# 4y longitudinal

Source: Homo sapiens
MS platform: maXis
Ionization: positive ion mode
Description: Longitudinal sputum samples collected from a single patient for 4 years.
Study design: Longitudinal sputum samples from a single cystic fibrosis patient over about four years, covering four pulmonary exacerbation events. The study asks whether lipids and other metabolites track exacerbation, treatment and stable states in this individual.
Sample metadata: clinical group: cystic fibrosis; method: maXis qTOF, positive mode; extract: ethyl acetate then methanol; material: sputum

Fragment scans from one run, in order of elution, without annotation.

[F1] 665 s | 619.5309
129.9880: 22.0
135.0001: 23.8
158.9663: 24.8
200.9549: 46.3
201.7966: 22.0
216.9268: 22.0
226.9491: 23.8
282.3110: 25.2
366.9068: 38.3
607.4121: 22.4
616.1222: 42.5
616.9155: 38.3
617.4583: 26.2
619.5303: 100.0

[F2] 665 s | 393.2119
149.0244: 20.2
188.9874: 35.7
249.1074: 21.7
262.9103: 31.8
328.9411: 42.6
377.2719: 41.1
393.2172: 100.0

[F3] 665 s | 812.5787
150.1272: 100.0
151.1315: 37.9
163.0395: 19.5
184.0748: 23.8
200.9570: 30.0
218.9216: 28.7
226.9529: 39.2
265.9632: 43.8
336.9278: 61.5
404.9212: 22.6
472.9059: 17.4
474.9468: 17.9
605.5577: 18.2
752.5242: 18.7

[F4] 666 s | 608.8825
149.1313: 14.0
158.9650: 12.5
200.9536: 100.0
201.9521: 18.3
265.9644: 20.0
268.9417: 12.5
285.0059: 23.1
299.0655: 12.7
336.9304: 12.5
341.0155: 12.3
355.0789: 13.0
356.0700: 18.0
398.8841: 13.8
435.0360: 12.1

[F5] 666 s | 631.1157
90.9773: 6.0
123.0402: 7.1
158.9650: 16.2
200.9493: 6.8
226.9523: 100.0
270.9905: 6.8
294.9393: 11.6
302.1496: 7.0
313.1627: 6.4
327.1388: 6.8
367.1165: 6.2
561.5295: 6.2
628.9260: 6.9
631.1159: 13.4

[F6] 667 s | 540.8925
129.9889: 19.4
134.0145: 18.1
135.0050: 100.0
158.9689: 20.1
200.9521: 97.7
226.9531: 45.8
238.1149: 17.7
240.2695: 19.1
254.2865: 19.1
265.9622: 18.4
383.1160: 17.4
451.2530: 20.1
494.5293: 25.1
495.5518: 22.7

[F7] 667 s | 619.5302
100.9641: 13.4
200.9529: 25.5
226.9556: 37.8
242.9298: 15.0
265.9642: 20.2
267.1319: 15.2
279.2296: 13.6
320.3316: 15.0
336.9300: 14.4
369.2054: 16.0
410.9340: 13.6
481.2753: 14.7
617.4594: 13.4
619.5311: 100.0

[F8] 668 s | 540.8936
129.9869: 54.6
135.0019: 46.3
146.9809: 23.9
149.0560: 25.7
158.9629: 59.2
197.9795: 42.2
200.9540: 100.0
226.9512: 28.9
310.9689: 30.7
311.3129: 33.5
322.8763: 24.3
378.9243: 25.2
492.5551: 35.3
538.5965: 55.5

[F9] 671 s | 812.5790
146.9853: 10.8
150.1279: 100.0
158.9632: 17.5
200.9534: 13.7
226.9521: 13.2
244.9347: 11.6
265.9639: 22.0
270.9848: 19.8
336.9271: 14.3
362.9322: 13.8
472.9023: 21.7
629.5500: 10.4
751.5294: 12.7
810.6108: 16.1

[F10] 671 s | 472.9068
107.9688: 41.1
129.9880: 46.0
135.0040: 100.0
158.9638: 27.0
172.1177: 33.7
200.9531: 52.8
207.1123: 33.1
226.9535: 66.2
265.9557: 22.7
266.9855: 23.9
267.1221: 27.0
303.2299: 27.6
391.8560: 23.3
471.3507: 41.1

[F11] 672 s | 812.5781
134.1006: 9.5
150.1291: 100.0
151.1323: 15.1
184.0704: 7.8
208.0082: 7.8
226.9506: 16.7
265.9660: 6.7
315.0003: 6.1
336.9262: 13.4
339.2919: 5.9
467.7840: 6.2
540.9106: 8.8
595.8235: 6.1
607.9468: 6.1

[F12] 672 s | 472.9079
129.9903: 28.0
135.0016: 58.3
150.1295: 31.3
158.9646: 64.8
200.9540: 100.0
221.1150: 26.9
226.9527: 41.2
239.1633: 31.3
265.9754: 37.9
270.9807: 44.5
315.1593: 27.5
336.9308: 53.9
423.3474: 28.6
471.3318: 45.0

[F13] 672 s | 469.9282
122.0994: 37.2
129.9862: 60.8
132.9660: 47.3
150.1270: 36.5
158.9658: 100.0
172.1125: 34.4
193.0832: 41.9
200.9487: 28.4
226.9580: 39.2
265.9622: 51.4
266.9920: 37.8
340.2625: 39.9
426.3091: 33.1
467.2891: 35.1

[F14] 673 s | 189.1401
104.0470: 24.7
119.0704: 27.3
132.0816: 30.3
134.0985: 100.0
135.1010: 24.7
148.1118: 41.4
149.1197: 30.8
158.1017: 33.3
159.0982: 28.3
169.0686: 27.8
173.0799: 26.8
173.1061: 28.3
174.1249: 46.5
189.1407: 60.1

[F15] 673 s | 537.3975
129.9897: 44.4
158.9647: 34.5
159.9690: 22.4
183.0620: 21.7
197.9743: 28.0
200.9535: 55.3
226.9526: 26.4
230.9435: 23.9
254.2996: 24.8
265.9619: 21.7
282.3210: 20.5
377.1830: 22.0
494.5291: 32.6
537.3983: 100.0

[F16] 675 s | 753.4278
94.0650: 12.4
158.9643: 15.2
164.0066: 11.5
187.1424: 10.0
226.9557: 29.0
307.3017: 13.5
381.3028: 10.6
393.2993: 10.0
619.5276: 12.9
620.5448: 14.5
685.4430: 100.0
686.4449: 39.0
687.4493: 19.4
750.5644: 14.2

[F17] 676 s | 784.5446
122.0968: 100.0
123.0970: 15.8
124.0870: 16.0
158.9656: 10.4
184.0750: 15.8
200.9504: 7.8
226.9503: 9.1
362.9319: 9.7
430.9146: 9.0
551.3304: 9.2
663.4525: 23.8
665.4742: 14.5
685.4454: 10.1
782.5752: 8.2

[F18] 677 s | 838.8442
173.0798: 25.1
176.1383: 11.0
178.1674: 13.6
207.9982: 8.7
226.9540: 59.5
294.9409: 31.1
350.2058: 9.7
362.9288: 38.4
430.9155: 100.0
431.9201: 8.6
432.9220: 9.6
498.9028: 24.4
566.8980: 14.0
702.9033: 8.5

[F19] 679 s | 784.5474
122.0962: 100.0
123.0923: 39.6
158.9652: 38.5
184.0732: 29.4
200.9558: 32.4
226.9538: 74.3
242.9304: 26.8
265.9599: 25.3
269.9595: 24.9
389.3034: 32.4
607.3961: 33.2
646.5818: 24.9
663.4668: 44.5
664.4703: 64.9

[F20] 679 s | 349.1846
79.8799: 2.7
124.9950: 21.3
132.9568: 23.5
135.0001: 18.6
142.9554: 18.6
144.0067: 24.4
149.1168: 23.1
214.1889: 2.7
216.0834: 23.5
257.0796: 19.0
261.1899: 27.1
347.2215: 17.7
349.1836: 100.0

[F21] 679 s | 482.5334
140.9611: 20.3
153.1168: 16.8
200.9465: 17.1
213.9530: 17.4
238.2500: 20.9
254.2791: 29.3
258.2743: 16.2
282.3351: 17.4
301.1576: 15.9
349.2047: 17.1
395.2950: 16.8
449.2260: 18.0
465.5292: 21.7
482.5313: 100.0

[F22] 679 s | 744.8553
184.0704: 24.7
226.9532: 100.0
270.9854: 35.6
336.9313: 74.9
404.9160: 27.2
430.9042: 74.5
443.9310: 23.4
469.9323: 56.5
472.9067: 31.0
474.9441: 46.0
540.8844: 54.0
605.5525: 29.7
608.8881: 33.1
671.8539: 24.7

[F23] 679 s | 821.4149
158.9654: 62.4
164.1391: 38.8
184.0700: 32.5
197.9671: 38.2
226.9517: 100.0
362.9284: 36.3
415.2053: 34.4
469.9207: 33.8
502.8768: 37.6
625.8702: 33.1
651.8860: 33.1
685.4438: 71.3
686.4251: 39.5
706.7604: 39.5

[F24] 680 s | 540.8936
129.9893: 40.7
135.0033: 27.6
158.9656: 69.5
200.9532: 100.0
222.9210: 27.6
266.2803: 23.5
266.9827: 22.6
270.9856: 50.6
285.8970: 22.2
471.2684: 32.9
495.5164: 22.6
538.3398: 23.9
538.4009: 30.4
538.6308: 25.9

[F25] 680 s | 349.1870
217.0822: 28.2
246.1197: 22.6
247.1355: 24.1
247.1699: 25.6
291.1570: 16.4
308.1256: 27.7
331.1647: 20.5
333.2068: 16.4
337.1675: 17.9
349.1855: 100.0

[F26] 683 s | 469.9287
90.9716: 35.2
129.9880: 100.0
143.0101: 32.1
158.9656: 29.1
172.1099: 31.5
193.0777: 31.5
197.9783: 34.5
200.9502: 29.1
203.1048: 26.7
226.9535: 26.7
266.9758: 29.1
289.1569: 29.7
296.3452: 26.0
325.1584: 29.1

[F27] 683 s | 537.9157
129.9855: 51.9
158.9617: 49.7
193.0888: 36.1
197.9755: 42.1
200.9528: 100.0
200.9803: 41.5
226.9513: 74.9
227.9560: 38.3
240.2787: 32.8
265.9713: 38.8
270.3291: 33.9
284.2874: 50.3
521.5492: 33.9
535.3638: 42.6

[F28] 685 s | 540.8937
135.0026: 31.7
158.9612: 16.7
175.0782: 15.9
197.9769: 17.7
199.9884: 14.6
200.9516: 100.0
226.9517: 52.9
233.1111: 14.8
235.1361: 14.6
254.2843: 28.8
404.9166: 18.2
492.4731: 15.3
497.3167: 15.6
522.5262: 17.5

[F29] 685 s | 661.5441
158.9660: 15.7
162.9429: 15.2
208.1342: 13.8
218.9216: 13.8
226.9543: 50.0
333.9666: 17.1
362.9266: 36.7
379.0832: 16.0
388.9893: 15.2
390.9937: 14.9
434.8782: 18.5
515.2642: 15.7
607.3974: 17.1
661.5424: 100.0

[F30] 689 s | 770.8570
158.9661: 14.5
159.9690: 8.1
164.0066: 14.3
184.0729: 32.0
226.9534: 100.0
294.9424: 15.8
362.9315: 82.7
405.2251: 8.4
430.9177: 52.4
498.9012: 10.1
731.5149: 11.0
767.5765: 10.0
768.5806: 10.8
768.7971: 8.4
